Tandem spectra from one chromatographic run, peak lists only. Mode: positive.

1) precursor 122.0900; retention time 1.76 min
122.089:22 105.062:100 103.044:4 79.045:3

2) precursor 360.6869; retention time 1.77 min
360.689:88 355.159:15 289.158:47 253.126:20 235.104:11 226.116:17 176.110:23 136.069:40 129.098:49 129.079:12 118.078:26 116.065:68 110.064:100 106.038:12 101.060:12 86.088:31 84.072:25 84.035:38

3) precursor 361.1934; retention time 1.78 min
361.191:36 352.168:13 318.156:14 317.097:12 306.167:12 289.157:26 269.158:12 217.076:15 192.119:11 136.070:52 129.096:100 119.046:11 116.065:91 110.063:86 107.049:14 86.087:18 84.073:41 84.035:27

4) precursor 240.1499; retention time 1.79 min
240.150:14 223.156:22 214.917:12 212.833:11 190.152:15 183.920:11 178.131:23 171.143:11 166.058:47 142.956:11 120.074:16 116.062:22 111.075:17 110.065:93 105.067:14 98.088:11 86.087:100 86.066:12

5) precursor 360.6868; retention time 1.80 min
360.687:100 303.151:16 289.156:33 286.170:15 224.151:15 209.001:14 176.114:19 156.076:34 136.071:34 135.088:15 129.096:70 120.073:16 117.055:16 116.062:83 110.065:51 86.088:31 84.074:37 84.035:48

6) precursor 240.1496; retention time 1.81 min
235.116:13 234.117:9 226.094:7 223.154:16 210.090:6 184.135:5 178.130:9 166.056:27 164.073:7 156.071:5 120.072:12 116.064:12 110.065:41 95.058:6 87.091:9 86.089:100 84.077:8 83.050:7

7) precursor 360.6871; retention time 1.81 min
360.689:78 351.702:26 315.181:21 289.156:60 251.147:23 235.121:24 226.107:22 212.137:28 211.139:35 157.124:22 156.070:18 129.097:42 121.075:24 116.066:100 110.064:72 86.087:24 84.072:34 84.036:56

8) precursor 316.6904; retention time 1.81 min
300.170:20 287.164:10 286.164:100 264.135:8 255.111:27 245.163:9 244.164:51 227.115:17 199.112:22 171.095:8 153.099:8 147.108:13 136.070:11 130.058:7 129.096:12 125.064:9 120.075:23 84.072:29

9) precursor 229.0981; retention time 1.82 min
229.097:60 182.096:10 181.094:100 153.098:10 126.070:2 125.064:26 104.047:3 86.088:3 84.037:3

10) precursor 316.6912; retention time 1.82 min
300.169:23 286.164:100 264.141:8 255.110:23 245.166:13 244.163:63 227.115:14 199.116:15 181.091:11 171.094:9 153.096:11 147.109:15 130.080:10 129.097:17 125.064:16 120.075:38 86.089:8 84.072:27

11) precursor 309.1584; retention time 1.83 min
309.155:59 300.156:15 244.160:13 233.136:13 227.133:14 227.082:100 200.058:10 195.123:10 184.105:14 171.055:32 165.097:10 147.115:12 146.060:12 129.102:10 120.063:11 105.031:15 85.072:11 84.072:49

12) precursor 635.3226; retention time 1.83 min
635.323:100 632.379:13 571.321:9 392.162:11 328.162:18 310.150:4 255.109:6 254.130:6 245.094:13 244.161:18 244.128:8 195.109:4 181.094:23 163.084:4 149.058:5 129.096:5 125.064:10 120.073:8

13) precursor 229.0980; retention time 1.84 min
229.098:55 182.097:8 181.093:100 153.097:6 125.065:24

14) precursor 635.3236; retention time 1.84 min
635.321:100 633.403:4 632.380:12 571.333:7 392.166:7 328.163:16 300.170:5 245.092:5 244.161:12 213.117:6 181.094:19 181.070:4 153.096:5 147.107:7 147.070:5 129.096:10 125.063:6 120.072:8

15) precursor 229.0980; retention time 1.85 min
229.098:52 182.095:7 181.093:100 153.096:6 125.065:24

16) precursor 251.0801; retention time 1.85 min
251.083:100 245.162:10 235.080:10 234.107:26 208.157:11 207.150:9 207.043:10 184.074:9 176.089:13 164.019:10 122.091:45 116.065:12 111.065:21 108.045:13 105.063:61 103.050:14 95.051:12 84.036:32

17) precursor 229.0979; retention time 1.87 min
229.097:53 182.096:9 181.093:100 153.096:11 153.061:2 125.065:29 84.036:3

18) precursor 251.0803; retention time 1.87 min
251.079:100 234.108:35 216.131:6 205.134:12 205.110:5 190.125:6 156.066:5 148.028:5 136.072:5 122.090:68 120.074:11 117.063:6 110.064:5 106.065:8 105.063:42 86.087:11 84.036:20 79.045:5

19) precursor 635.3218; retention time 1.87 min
635.326:100 632.367:8 617.301:8 571.329:8 392.158:8 391.246:6 328.164:19 291.100:7 282.154:8 245.093:7 244.166:15 244.126:14 227.110:7 226.153:7 181.092:30 154.065:9 125.065:9 120.075:13

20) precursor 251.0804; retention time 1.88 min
251.079:100 236.119:4 235.110:10 234.111:50 206.131:4 205.131:30 193.129:5 167.058:4 130.041:8 126.065:3 123.095:6 122.090:68 120.076:15 106.069:4 105.062:79 104.043:3 84.035:15 79.044:4

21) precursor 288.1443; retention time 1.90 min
270.142:18 257.070:20 228.099:22 217.134:31 212.123:18 181.098:14 180.036:14 158.089:18 156.076:17 153.102:16 120.075:100 117.068:19 116.063:20 106.044:38 102.963:33 86.089:27 84.072:19 84.036:44

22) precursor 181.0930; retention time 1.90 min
181.094:100 177.976:3 169.026:3 161.048:3 159.976:3 153.096:8 141.953:2 139.961:3 138.032:3 128.961:2 126.067:2 125.063:23 118.935:4 113.952:3 112.067:3 112.018:2 84.038:3 80.042:3

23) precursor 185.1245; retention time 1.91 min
185.125:100 182.057:2 170.059:3 161.037:3 158.133:5 157.128:23 145.055:2 140.103:15 138.037:2 128.049:2 116.942:2 114.082:3 113.025:2 112.107:11 103.020:2 97.058:2 87.093:3 86.088:41

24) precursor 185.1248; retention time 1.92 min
185.124:100 170.041:1 161.033:1 158.128:2 157.129:16 140.101:10 129.017:1 114.084:4 113.106:1 112.105:11 87.091:1 86.088:38

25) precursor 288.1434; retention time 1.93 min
273.109:14 273.045:15 269.125:14 245.128:52 217.130:36 217.091:15 199.065:17 195.109:39 171.070:15 169.070:16 168.066:14 147.083:18 143.113:37 120.075:100 106.044:38 88.032:28 86.087:32 84.952:22

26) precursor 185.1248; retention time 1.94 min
185.125:100 158.134:1 157.129:16 141.106:1 140.101:10 129.055:1 128.050:1 114.085:4 112.105:10 97.058:1 86.088:42

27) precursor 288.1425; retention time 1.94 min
277.108:30 245.129:51 230.080:19 218.139:16 217.079:20 212.132:19 195.106:40 144.119:19 143.112:23 120.074:100 116.064:23 110.061:21 106.041:26 96.075:17 88.031:19 86.090:33 84.949:16 84.037:70

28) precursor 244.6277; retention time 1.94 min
235.116:13 227.131:18 225.127:19 222.112:17 210.066:21 200.126:16 197.124:19 181.094:39 154.088:16 141.062:13 130.044:49 125.039:16 120.075:100 110.072:15 103.046:28 102.084:14 86.088:39 84.036:34

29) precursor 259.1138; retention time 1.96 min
259.112:100 251.079:11 229.119:14 216.967:12 197.129:12 168.133:11 156.102:16 147.109:20 146.094:13 136.071:17 132.954:11 130.043:14 129.097:44 120.073:13 107.043:15 101.099:15 86.091:23 84.073:72

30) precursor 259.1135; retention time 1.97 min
259.113:100 253.157:4 239.101:4 234.010:4 226.117:3 217.112:3 136.068:5 130.079:6 129.093:10 120.073:5 101.099:3 98.051:4 86.085:7 86.055:3 85.058:4 84.072:12 84.036:3 83.983:3

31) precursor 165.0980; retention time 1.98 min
165.098:100 157.050:6 155.038:5 149.060:2 147.081:3 146.055:3 142.963:6 139.119:10 136.944:3 124.082:5 123.084:17 122.079:11 120.077:4 119.028:2 105.066:2 86.018:2 84.950:8 79.045:6

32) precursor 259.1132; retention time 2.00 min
259.114:100 226.129:5 219.081:4 208.115:4 199.035:3 197.120:4 185.104:4 136.065:5 132.074:6 129.095:4 121.984:4 120.072:4 117.068:5 116.063:8 107.042:10 101.101:4 86.088:12 84.076:4

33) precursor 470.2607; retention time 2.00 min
452.250:9 354.675:2 259.114:5 245.128:8 244.127:100 227.080:4 209.123:9 181.128:32 163.119:2 153.133:7 147.071:10 130.045:8 115.045:3 85.019:3 84.035:2 82.055:2

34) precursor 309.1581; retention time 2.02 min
309.156:100 307.115:29 298.109:17 284.191:16 257.113:18 244.160:41 227.080:69 181.091:49 171.099:17 171.053:70 147.109:25 129.097:27 120.074:62 110.066:41 102.030:16 86.087:30 84.072:20 84.032:22

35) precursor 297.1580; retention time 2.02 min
281.182:11 251.118:20 244.161:44 227.098:10 227.075:11 203.112:19 197.164:15 194.008:10 130.079:18 129.096:17 121.075:23 120.074:100 117.059:12 112.075:11 110.062:10 86.090:17 84.072:29 84.034:13

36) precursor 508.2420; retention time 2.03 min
508.240:100 438.207:13 437.204:32 403.199:23 357.193:11 322.134:9 314.165:9 256.126:28 253.114:11 238.114:9 235.103:28 207.109:19 185.087:11 169.089:18 157.085:9 141.098:30 121.079:9 120.073:23

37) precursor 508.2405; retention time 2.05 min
508.241:100 490.237:7 438.204:13 437.202:35 403.198:21 385.186:11 375.201:14 322.141:14 256.128:19 253.115:11 213.122:7 207.109:35 170.097:7 169.093:31 167.076:7 157.091:16 141.096:25 120.074:29

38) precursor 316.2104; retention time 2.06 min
316.211:100 286.168:4 244.163:5 184.166:4 153.061:5 142.083:3 136.071:3 128.100:6 123.110:19 120.074:4 115.033:6 110.064:3 103.088:4 102.084:80 88.031:3 86.088:6 84.069:3 81.061:8

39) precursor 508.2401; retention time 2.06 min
508.239:100 490.234:8 437.202:37 403.200:28 385.187:8 375.203:21 340.152:9 322.137:17 256.128:31 253.117:7 235.105:19 207.110:31 185.090:9 169.093:44 157.091:11 141.097:32 120.074:23 110.065:7

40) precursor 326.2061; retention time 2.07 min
326.207:15 229.153:16 213.155:7 212.144:9 211.141:93 185.162:12 184.149:11 183.145:100 117.066:2 116.064:44 86.088:12

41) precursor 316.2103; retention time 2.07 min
316.211:96 244.167:4 201.123:4 173.123:11 148.060:6 148.038:4 142.080:13 136.072:5 129.096:9 128.099:4 123.110:22 115.034:6 110.063:10 102.084:100 87.090:4 86.088:9 84.072:14 81.061:10

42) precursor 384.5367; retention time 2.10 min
363.677:26 363.178:82 315.152:49 296.158:20 286.174:81 266.122:42 259.133:27 249.097:14 235.117:16 217.116:39 197.125:28 183.146:29 169.129:18 155.087:35 110.064:100 101.063:28 86.088:23 84.036:26

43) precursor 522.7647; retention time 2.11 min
522.761:27 472.242:15 405.719:10 391.716:10 373.169:10 356.189:19 333.147:18 332.144:100 242.148:20 240.133:15 239.148:9 235.087:13 185.089:15 148.054:28 129.096:32 86.088:85 84.072:36 84.036:12

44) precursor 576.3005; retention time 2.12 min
576.300:63 468.245:17 428.214:32 420.221:16 419.720:29 363.177:19 331.160:34 315.172:18 314.170:100 266.123:40 249.096:14 245.125:23 235.116:27 226.115:17 217.117:48 155.087:31 120.074:28 110.065:44

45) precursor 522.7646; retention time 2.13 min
522.761:26 473.245:16 472.232:14 405.729:16 391.728:20 356.189:22 333.146:29 332.146:100 244.126:26 242.148:19 240.134:18 239.142:19 235.091:18 170.056:20 148.056:30 129.097:64 86.088:98 84.073:41

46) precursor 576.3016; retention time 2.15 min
576.301:59 468.245:16 428.214:15 420.221:12 419.719:30 363.178:15 331.160:16 315.170:15 314.170:100 266.122:31 249.096:9 245.126:17 235.115:21 217.116:42 207.121:9 155.088:26 120.074:14 110.064:39

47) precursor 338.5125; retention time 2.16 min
312.152:10 298.153:8 274.152:8 266.158:10 245.164:9 244.163:74 240.124:15 226.125:17 217.129:11 155.087:8 147.108:20 130.079:15 129.096:21 120.074:22 110.064:100 104.046:11 84.072:38 83.052:8

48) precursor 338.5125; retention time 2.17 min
312.151:17 298.153:13 274.152:13 266.158:9 245.164:13 245.126:8 244.163:100 240.124:18 226.124:26 217.129:16 184.105:10 147.107:26 130.080:17 129.096:24 120.074:21 110.064:97 84.072:35 83.052:8

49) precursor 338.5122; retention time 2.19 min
312.151:13 298.154:13 274.151:14 266.158:10 245.164:10 245.127:9 244.163:100 240.124:20 226.126:28 217.129:16 184.104:10 147.108:23 130.080:11 129.096:20 120.074:13 110.064:67 104.045:9 84.072:30

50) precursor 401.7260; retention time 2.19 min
396.258:11 299.206:26 282.180:5 281.195:6 261.121:9 245.132:10 244.126:100 233.128:8 227.100:17 200.134:6 197.125:6 183.144:6 181.130:7 147.071:29 136.070:22 130.044:13 129.096:18 84.072:39

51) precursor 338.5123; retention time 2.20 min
312.152:15 298.153:11 274.152:13 266.159:10 245.165:11 245.129:10 244.163:100 240.124:19 226.151:9 226.126:28 217.130:14 147.108:20 130.080:10 129.096:20 120.074:11 110.064:58 104.046:9 84.072:25

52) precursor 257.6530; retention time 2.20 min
244.153:12 243.147:48 209.126:11 173.125:7 171.102:24 147.095:11 146.091:100 130.079:6 130.059:7 129.096:13 129.064:13 118.058:6 117.051:4 105.063:7 96.073:35 86.088:8 85.057:8 84.072:57

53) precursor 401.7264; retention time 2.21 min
396.260:15 299.207:19 281.195:7 261.121:8 245.129:9 244.127:100 233.127:7 227.099:16 197.124:6 183.143:7 181.129:6 155.112:6 147.070:28 136.070:29 130.044:15 129.096:23 110.064:5 84.072:43

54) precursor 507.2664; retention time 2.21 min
507.266:100 498.263:2 395.201:2 391.232:3 385.688:3 377.193:4 312.155:2 266.158:8 245.169:3 244.164:23 226.153:4 155.090:3 147.107:5 130.080:4 129.096:14 111.066:3 110.064:38 84.073:6

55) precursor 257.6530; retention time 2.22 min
244.154:14 243.147:83 209.126:17 173.125:9 171.100:35 156.073:8 147.097:12 146.091:100 141.097:8 130.079:13 130.060:38 129.096:24 120.074:8 96.073:37 86.088:13 85.075:9 85.056:12 84.072:78

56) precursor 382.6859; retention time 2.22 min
363.178:46 341.682:29 315.153:26 277.084:18 266.123:27 259.072:31 244.163:100 217.122:21 196.058:28 195.072:28 185.088:18 167.078:52 155.087:26 129.095:20 110.064:68 102.046:24 101.064:22 84.036:36

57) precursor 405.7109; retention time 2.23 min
405.710:7 391.196:8 292.130:7 244.126:39 233.163:12 181.094:9 147.071:13 147.039:12 137.072:7 136.070:100 129.096:17 120.074:23 119.041:11 110.065:6 91.046:11 86.088:9 84.072:9 84.036:8

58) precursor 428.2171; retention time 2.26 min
397.165:20 380.673:39 380.171:100 366.174:13 314.170:20 302.144:14 296.159:18 269.104:49 266.123:18 217.115:47 183.145:19 166.056:20 155.088:13 110.064:56 104.046:13 101.063:21 86.087:28 84.036:20

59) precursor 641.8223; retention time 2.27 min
641.823:71 533.769:15 485.240:23 397.164:31 363.176:13 315.173:23 314.169:100 269.104:51 266.124:15 252.078:14 241.112:9 235.116:28 217.116:55 207.121:15 181.092:9 166.056:16 155.087:12 110.064:23

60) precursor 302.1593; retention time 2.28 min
262.125:8 261.121:30 245.127:8 244.127:65 233.125:32 227.100:35 215.123:17 197.125:100 169.129:28 147.072:25 137.069:10 136.070:92 130.044:62 129.095:8 115.077:10 101.064:9 98.054:9 84.036:62

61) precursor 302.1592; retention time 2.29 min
283.104:31 261.122:28 244.162:50 244.127:72 233.126:25 227.101:53 215.124:20 197.123:100 169.130:40 147.071:31 136.070:47 130.042:58 129.096:53 120.074:43 110.065:45 86.088:71 84.071:46 84.036:84

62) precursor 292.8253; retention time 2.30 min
258.143:10 245.167:11 244.163:72 240.131:25 226.154:9 217.130:8 213.119:8 181.130:18 147.107:25 130.079:19 129.095:68 121.075:6 120.074:93 110.065:14 103.048:7 101.099:10 86.089:19 84.072:100

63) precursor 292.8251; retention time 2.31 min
245.167:13 244.164:93 240.134:14 217.130:17 213.086:11 176.077:11 147.106:30 145.130:13 130.084:17 130.045:11 129.095:42 120.075:100 111.089:11 110.064:46 104.048:16 86.088:44 84.072:47 84.035:11

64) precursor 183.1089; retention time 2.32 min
183.109:44 156.115:7 155.113:100 128.120:4 127.117:29 112.056:4 99.048:6 98.088:8 86.087:9

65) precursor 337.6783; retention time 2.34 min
268.164:4 261.120:13 245.129:10 244.127:100 234.128:2 233.125:17 227.100:12 171.108:17 147.071:18 144.114:4 143.112:71 136.070:12 130.044:17 115.079:2 110.064:2 86.089:3 84.035:8

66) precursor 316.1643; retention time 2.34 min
312.190:20 272.135:100 229.152:37 227.110:15 213.082:22 200.145:41 195.072:16 188.090:27 183.147:22 183.124:23 129.097:36 120.072:29 116.065:23 112.080:19 110.063:22 104.045:24 86.088:50 84.072:26

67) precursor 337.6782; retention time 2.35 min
261.121:10 245.127:8 244.127:100 233.126:18 227.099:11 171.109:18 147.072:21 143.112:70 136.069:8 130.043:17 129.098:7 120.074:17 116.063:4 115.078:5 110.065:8 86.088:7 84.073:9 84.036:7

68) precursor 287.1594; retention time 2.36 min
217.131:7 215.125:6 214.126:48 197.098:6 186.131:17 169.103:13 156.091:5 155.078:8 142.091:28 129.097:7 127.080:15 120.075:20 116.064:100 115.079:5 112.080:11 110.064:18 86.088:14 84.033:7

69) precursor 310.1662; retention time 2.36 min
310.166:5 300.170:2 286.164:10 245.146:15 244.163:100 226.152:9 217.131:15 199.112:3 147.108:14 130.080:8 129.096:8 120.074:12 106.041:3 105.048:4 104.045:71 84.072:12

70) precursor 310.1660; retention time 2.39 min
310.167:3 286.165:7 245.158:10 245.145:12 244.163:100 226.152:8 217.130:14 199.113:3 147.108:12 130.080:6 129.096:7 120.074:10 106.042:4 105.048:3 104.046:73 84.072:10

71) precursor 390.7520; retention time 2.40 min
341.252:8 245.127:15 244.127:100 229.155:11 227.100:10 211.141:11 183.146:21 181.128:8 147.071:26 136.070:11 129.096:15 120.073:12 116.065:7 110.064:12 104.045:8 101.100:7 86.088:23 84.073:48

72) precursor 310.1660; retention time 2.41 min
286.163:6 279.110:5 245.163:13 245.127:12 244.163:100 226.150:10 217.127:19 199.111:5 147.109:19 130.080:13 129.097:11 120.074:17 116.065:8 106.039:5 104.045:57 101.100:4 86.086:7 84.073:19

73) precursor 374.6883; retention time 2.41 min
245.145:12 244.163:100 243.080:7 233.093:40 226.152:10 217.131:20 215.082:12 185.088:33 167.077:71 147.108:20 130.080:10 129.096:8 122.053:5 120.074:11 104.045:12 102.047:9 84.072:13 84.036:11

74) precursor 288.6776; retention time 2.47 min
252.152:8 251.148:48 224.155:4 223.153:39 206.126:2 183.145:4 179.133:3 178.130:21 161.104:5 138.060:4 117.067:5 116.064:78 111.066:6 110.064:100 95.053:3 93.036:2 86.088:27 83.052:3

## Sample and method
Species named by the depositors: Homo sapiens
Mass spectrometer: maXis
Strain: Escherichia coli MS 119-7
Medium: tryptic soy broth
Setting: aerobic
Material: culture supernatant
Method: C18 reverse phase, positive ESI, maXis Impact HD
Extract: SPE, 100% methanol elution
Title: HMP cultures full set
Tags: bacteria, cultures, gut
